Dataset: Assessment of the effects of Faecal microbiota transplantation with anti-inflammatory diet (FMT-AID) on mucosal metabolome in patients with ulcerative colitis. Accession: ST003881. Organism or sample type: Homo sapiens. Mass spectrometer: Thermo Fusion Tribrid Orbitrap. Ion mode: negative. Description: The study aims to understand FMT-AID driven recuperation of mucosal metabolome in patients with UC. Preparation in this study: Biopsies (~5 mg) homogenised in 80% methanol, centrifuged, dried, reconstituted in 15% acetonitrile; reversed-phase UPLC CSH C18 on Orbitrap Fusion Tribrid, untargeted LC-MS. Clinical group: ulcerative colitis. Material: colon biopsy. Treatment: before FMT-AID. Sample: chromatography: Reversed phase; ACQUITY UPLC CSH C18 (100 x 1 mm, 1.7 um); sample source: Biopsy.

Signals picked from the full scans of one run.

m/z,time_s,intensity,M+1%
150.9827,170,7.1e3,-
202.0721,170,6.4e3,-
242.0106,171,1.0e5,10
186.9295,171,2.6e4,-
303.9812,171,2.6e4,-
76.0119,171,1.9e4,-
261.8511,171,1.8e4,-
281.9502,171,1.6e4,-
258.9162,171,1.5e4,-
226.9276,171,1.5e4,-
293.9726,171,1.1e4,-
155.8740,171,1.0e4,-
178.8804,171,9.1e3,-
232.9351,171,8.9e3,-
102.9332,171,8.7e3,-
356.8308,171,8.4e3,-
75.0015,171,7.5e3,-
309.8566,171,6.1e3,-
273.0019,173,3.8e4,-
105.0171,173,3.4e4,-
130.0331,173,2.7e4,-
248.9001,173,2.2e4,-
142.9137,173,1.8e4,-
104.0207,173,1.7e4,-
371.9685,173,1.5e4,-
241.8921,173,1.3e4,-
232.9148,173,1.1e4,-
235.9446,173,1.1e4,-
221.0304,173,7.6e3,-
290.0341,173,7.4e3,-
112.0038,173,7.1e3,-
228.9603,173,6.0e3,-
291.8746,173,5.7e3,-
424.8182,173,5.5e3,-
303.0836,175,2.8e4,-
336.0602,175,1.7e4,-
323.0986,175,1.7e4,-
318.9457,175,1.2e4,-
227.8944,175,1.2e4,-
143.9326,175,1.1e4,-
142.9248,175,9.7e3,-
116.9146,175,9.0e3,-
299.9192,175,8.5e3,-
101.0050,175,7.5e3,-
285.0730,175,7.5e3,-
437.8486,175,7.3e3,-
272.9608,175,6.6e3,-
97.9593,175,6.5e3,-
90.9939,177,4.6e4,-
171.0274,177,4.5e4,-
142.9961,177,2.9e4,-
146.9232,177,2.7e4,-
196.9854,177,1.1e4,-
359.8526,177,1.0e4,-
225.1133,177,8.9e3,-
316.8875,177,8.5e3,-
229.0831,177,7.1e3,-
228.1242,177,6.6e3,-
443.8655,177,5.9e3,-
198.9364,178,5.9e4,-
162.8933,178,2.0e4,-
275.9187,178,1.7e4,-
251.9383,178,9.2e3,-
348.0372,178,8.4e3,-
421.8837,178,8.3e3,-
286.9085,178,8.0e3,-
75.0097,178,7.6e3,-
445.9570,178,6.2e3,-
127.0035,178,6.0e3,-
172.9370,178,5.2e3,-
236.8780,178,5.2e3,-
368.9995,180,9.4e4,-
228.9967,180,1.3e4,-
283.9028,180,1.1e4,-
73.9704,180,1.1e4,-
170.9414,180,8.7e3,-
166.0590,180,8.4e3,-
403.8786,180,8.1e3,-
234.9774,180,8.0e3,-
262.9119,180,7.1e3,-
197.9402,180,6.2e3,-
148.9389,180,5.5e3,-
309.0222,182,3.1e4,-
446.9060,182,9.4e3,-
158.8930,182,8.9e3,-
203.9364,182,8.8e3,-
184.9930,182,6.5e3,-
352.8538,184,1.7e4,-
322.8870,184,8.2e3,-
162.0488,184,8.0e3,-
237.0915,184,7.9e3,-
219.9312,186,9.6e3,-
112.9876,186,8.1e3,-
326.9036,186,6.7e3,-
168.0302,186,6.6e3,-
283.9134,186,6.5e3,-
240.8709,186,6.4e3,-
241.8827,187,3.5e4,-
309.8701,187,1.2e4,-
150.0262,187,1.1e4,-
166.9243,187,1.1e4,-
172.0615,187,8.3e3,-
430.9924,187,8.2e3,-
163.8973,187,7.7e3,-
325.9012,187,7.1e3,-
437.0094,187,7.0e3,-
190.0721,189,1.4e4,-
414.0434,189,7.8e3,-
346.0560,191,9.1e4,15
611.1451,191,7.9e4,23
91.0128,191,4.2e4,-
361.0908,191,2.6e4,-
633.1265,193,1.6e4,-
257.0781,193,1.4e4,-
207.0147,194,5.4e4,-
267.0251,194,1.8e4,-
599.0974,194,1.1e4,-
418.0596,194,1.1e4,-
237.0618,194,7.0e3,-
196.9411,194,6.4e3,-
267.0638,196,1.8e4,-
218.0670,196,1.6e4,-
196.9852,196,1.3e4,-
188.8876,196,8.0e3,-
187.8888,196,7.6e3,-
264.0127,196,5.6e3,-
208.0544,196,5.5e3,-
267.1204,198,2.5e4,-
199.0724,198,1.4e4,-
533.0065,198,1.4e4,-
328.0901,200,4.7e4,-
267.0817,200,2.7e4,-
173.5379,200,2.4e4,-
343.0897,200,1.8e4,-
318.0613,200,1.3e4,-
163.9413,200,1.2e4,-
427.0070,200,1.1e4,-
619.1071,200,9.5e3,-
541.9543,200,9.3e3,-
283.0818,200,8.0e3,-
221.0304,200,7.5e3,-
265.0569,200,6.4e3,-
411.9961,201,1.1e5,11
397.0316,201,1.0e5,13
268.0710,201,8.1e4,10
365.0410,201,7.0e4,13
350.0720,201,5.8e4,14
326.0567,201,5.1e4,-
557.1365,201,4.6e4,-
404.1789,201,4.2e4,20
365.0506,201,3.4e4,-
550.1654,201,3.3e4,-
325.0323,201,3.2e4,-
465.0191,201,3.1e4,18
387.0231,201,3.0e4,-
313.0792,201,2.4e4,-
479.9837,201,2.3e4,-
366.9988,201,2.1e4,-
415.0044,201,1.5e4,-
380.0520,201,1.3e4,-
345.0803,201,1.1e4,-
66.7682,201,1.0e4,-
156.0301,201,8.9e3,-
171.1026,201,8.4e3,-
327.0292,201,7.7e3,-
393.0199,201,7.5e3,-
66.7688,201,6.3e3,-
410.0008,201,6.2e3,-
101.0050,201,6.0e3,-
403.0485,203,1.0e5,13
264.1372,203,5.6e4,-
385.0096,203,3.3e4,-
267.0824,203,2.9e4,-
461.9786,203,2.7e4,-
471.0360,203,2.0e4,-
357.1054,203,1.9e4,-
615.1210,203,1.6e4,-
406.9913,203,1.6e4,-
625.1239,203,1.4e4,-
352.0513,203,1.3e4,-
501.9656,203,1.2e4,-
387.0323,203,1.1e4,-
572.1473,203,1.0e4,-
401.9673,203,8.8e3,-
529.9659,203,7.0e3,-
267.1234,205,1.6e4,-
112.9877,205,8.7e3,-
490.8174,205,8.5e3,-
414.0436,205,7.3e3,-
225.1133,205,5.8e3,-
296.9994,205,5.4e3,-
219.0776,207,4.4e4,-
90.9942,207,4.3e4,-
173.5392,207,3.9e4,-
179.9362,207,2.3e4,-
153.0191,207,1.1e4,-
617.1080,207,8.9e3,-
419.9879,207,8.0e3,-
415.0275,207,7.6e3,-
325.9012,207,6.0e3,-
203.0866,207,6.0e3,-
133.9234,207,5.6e3,-
321.0658,209,6.6e4,17
305.0182,209,4.5e4,-
383.1145,209,2.0e4,-
160.8926,209,1.4e4,-
291.8839,209,1.2e4,-
208.9344,209,1.1e4,-
328.9039,209,1.1e4,-
139.0399,209,7.5e3,-
207.0682,209,7.4e3,-
137.0355,209,6.6e3,-
372.9015,210,2.0e4,-
418.0300,210,1.3e4,-
190.8884,210,1.1e4,-
384.9355,210,7.4e3,-
146.9658,212,9.4e4,-
348.0433,212,4.7e4,-
404.0150,212,1.8e4,-
254.9170,212,1.2e4,-
375.8781,212,1.2e4,-
440.8891,212,1.2e4,-
325.8623,212,1.2e4,-
391.0162,212,1.1e4,-
369.8611,212,1.1e4,-
440.9616,212,8.9e3,-
425.9970,212,8.1e3,-
167.0349,212,5.6e3,-
248.9606,214,5.4e4,-
360.9709,214,5.3e4,-
304.0342,214,3.8e4,20
205.9359,214,2.0e4,-
119.9468,214,1.3e4,-
418.9796,214,1.3e4,-
123.9463,214,8.1e3,-
316.8875,214,7.9e3,-
164.8954,214,7.8e3,-
169.0506,214,6.5e3,-
154.9961,214,6.3e3,-
329.8386,214,6.2e3,-
135.9019,214,6.0e3,-
208.0545,214,5.9e3,-
163.8973,214,5.6e3,-
146.0458,214,4.9e3,-
342.0444,216,9.2e4,14
303.9137,216,4.4e4,-
391.9005,216,2.1e4,-
609.0758,216,1.8e4,-
233.9469,216,1.4e4,-
422.9415,216,1.3e4,-
426.0224,216,1.0e4,-
322.8869,216,9.0e3,-
240.0515,216,8.8e3,-
283.9134,216,7.7e3,-
229.0120,216,7.4e3,-
102.9486,216,6.2e3,-
508.8765,216,6.2e3,-
273.0730,217,7.2e4,-
310.9312,217,6.1e4,-
144.0665,217,5.3e4,-
233.9309,217,3.6e4,-
353.8961,217,2.8e4,-
225.8973,217,2.8e4,-
227.0674,217,2.5e4,-
236.9296,217,2.5e4,-
371.9012,217,2.2e4,-
316.9481,217,2.2e4,-
263.0442,217,1.7e4,-
410.0319,217,1.6e4,-
290.0632,217,1.5e4,-
102.9333,217,9.0e3,-
237.9078,217,9.0e3,-
240.9030,217,8.7e3,-
286.9085,217,8.4e3,-
349.0444,217,8.2e3,-
112.9878,217,7.6e3,-
168.9811,217,6.9e3,-
252.9035,217,6.7e3,-
326.9036,217,6.4e3,-
424.8183,217,6.1e3,-
514.8937,217,5.9e3,-
129.9756,219,3.6e4,-
378.9186,219,2.8e4,-
307.8907,219,2.2e4,-
340.9932,219,1.4e4,-
390.9815,219,1.1e4,-
446.9060,219,1.1e4,-
356.8308,219,9.3e3,-
268.8685,219,8.8e3,-
433.8717,219,7.6e3,-
259.9339,219,7.3e3,-
184.9930,219,6.6e3,-
420.8412,219,6.5e3,-
112.9723,219,6.3e3,-
90.9081,219,5.9e3,-
377.0409,219,5.6e3,-
150.9811,219,5.6e3,-
197.9402,219,5.1e3,-
189.9315,221,1.3e4,-
376.0864,221,1.1e4,-
237.9304,221,1.0e4,-
161.8940,221,8.9e3,-
142.9531,221,8.6e3,-
169.0869,221,7.6e3,-
143.9353,221,7.2e3,-
202.0721,221,6.8e3,-
155.0713,221,6.5e3,-
237.0882,221,6.5e3,-
225.0171,221,6.3e3,-
111.0450,221,5.9e3,-
168.0302,221,5.8e3,-
148.9389,221,5.7e3,-
379.0567,223,3.1e4,-
363.0349,223,3.0e4,-
376.1363,223,1.9e4,-
209.9269,223,1.4e4,-
536.8230,223,8.2e3,-
100.0038,223,8.2e3,-
174.0020,223,8.1e3,-
437.0094,223,8.1e3,-
437.8486,223,7.9e3,-
403.8786,223,7.8e3,-
359.8526,223,7.7e3,-
328.0455,223,7.2e3,-
213.0381,223,6.8e3,-
238.0005,223,6.0e3,-
145.0505,225,8.2e4,-
91.0131,225,4.1e4,-
369.0219,225,3.5e4,-
102.9567,225,3.3e4,-
384.0328,225,1.3e4,-
191.0560,225,1.1e4,-
421.8836,225,9.5e3,-
174.9515,225,8.2e3,-
437.9060,225,7.8e3,-
199.0014,225,7.4e3,-
274.1409,225,7.0e3,-
262.9119,225,6.8e3,-
385.8679,225,6.1e3,-
451.1208,226,6.8e4,17
260.0236,226,6.2e4,13
302.0662,226,4.3e4,-
496.2415,226,4.0e4,-
160.0614,226,3.9e4,-
237.0915,226,3.8e4,-
365.8838,226,2.3e4,-
497.1139,226,1.9e4,-
304.0634,226,1.2e4,-
284.9912,226,1.2e4,-
282.0056,226,6.4e3,-
226.9661,226,6.1e3,-
329.0853,228,3.5e4,-
351.1128,228,3.4e4,-
475.1320,228,1.7e4,-
325.0727,228,8.4e3,-
117.9189,228,6.6e3,-
227.1289,228,5.9e3,-
91.0127,230,4.0e4,-
317.1001,230,1.7e4,-
380.0155,230,9.1e3,-
90.7729,230,6.7e3,-
91.2350,230,6.3e3,-
240.8710,230,5.9e3,-
147.0661,232,4.7e4,-
251.0786,232,2.6e4,-
471.0361,232,2.2e4,-
201.1132,232,8.7e3,-
441.1993,232,7.7e3,-
182.0458,233,5.3e4,-
465.0190,233,4.2e4,-
387.0230,233,3.4e4,-
267.1232,233,3.3e4,-
387.0322,233,1.1e4,-
501.9656,233,1.0e4,-
693.1114,233,9.7e3,-
212.9976,233,9.4e3,-
267.0669,235,9.3e4,-
365.0505,235,6.3e4,-
267.0270,235,4.7e4,-
325.0323,235,4.3e4,-
588.0655,235,3.6e4,-
343.0897,235,2.3e4,-
265.9157,235,2.2e4,-
352.0513,235,2.1e4,-
825.2179,235,2.1e4,-
268.2394,235,2.1e4,-
196.9854,235,1.9e4,-
615.1209,235,1.7e4,-
468.1107,235,1.6e4,-
687.0949,235,1.4e4,-
633.1205,235,1.4e4,-
441.0921,235,1.3e4,-
351.0350,235,9.3e3,-
383.0426,235,7.3e3,-
385.0094,237,7.3e4,-
135.0311,237,6.4e4,-
596.1710,237,6.1e4,20
313.0791,237,5.9e4,-
803.2359,237,5.0e4,-
572.1474,237,5.0e4,-
